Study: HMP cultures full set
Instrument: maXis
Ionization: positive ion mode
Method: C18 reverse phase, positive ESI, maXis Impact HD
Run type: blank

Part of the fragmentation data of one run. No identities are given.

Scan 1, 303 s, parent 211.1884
strong (>30%): 211.1886
medium (5-30%): 86.1135 98.0806 138.1660 153.1043 183.1876
weak (<5%): 155.1885 111.0533 99.0638 180.9361

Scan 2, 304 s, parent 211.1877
strong (>30%): 211.1884
medium (5-30%): 86.1139 154.1050 183.1889 114.1157
weak (<5%): 155.1105 98.0733 157.1283 87.1187 155.0584

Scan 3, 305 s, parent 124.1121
strong (>30%): 124.1101
medium (5-30%): 84.9803 116.9936 83.0766

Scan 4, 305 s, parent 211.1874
strong (>30%): 211.1878
medium (5-30%): 86.1145 154.1049 138.1574 183.1864 98.0804
weak (<5%): 114.1138 172.9930 126.0713 139.1593

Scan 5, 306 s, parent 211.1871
strong (>30%): 211.1867
medium (5-30%): 183.1851 86.1136 154.1055
weak (<5%): 209.1639 88.9258 133.0394 138.1525 153.1015 85.1187

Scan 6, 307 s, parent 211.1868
strong (>30%): 211.1874
medium (5-30%): 183.1862 138.1614
weak (<5%): 86.1116 98.0808 112.0504 155.1119 128.0846 166.1591 192.1429

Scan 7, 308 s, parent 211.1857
strong (>30%): 211.1865
medium (5-30%): 183.1862 86.1139 154.1049 98.0805 114.1126
weak (<5%): 155.1844 194.1624 87.1182 127.9997

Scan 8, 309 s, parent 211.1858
strong (>30%): 211.1846
medium (5-30%): 86.1132 114.1121 154.1033 98.0799 183.1956
weak (<5%): 153.0953 98.0619 176.0180 126.1518

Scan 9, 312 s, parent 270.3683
strong (>30%): 85.0797 240.0578 211.1838 158.1407 224.2143 189.0979 241.0558 137.0874 148.1143 205.0329

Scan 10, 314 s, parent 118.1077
strong (>30%): 118.1074
medium (5-30%): 117.9802 117.9557

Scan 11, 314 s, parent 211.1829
strong (>30%): 211.1824
medium (5-30%): 183.1854 86.1122 138.1516 154.1016 97.1150
weak (<5%): 87.1159 84.0263 114.1133 127.1085

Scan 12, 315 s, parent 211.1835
strong (>30%): 211.1834
medium (5-30%): 86.1121 98.0780 99.0807 183.1807 114.1151 138.1511
weak (<5%): 153.0091 154.1016 139.1554
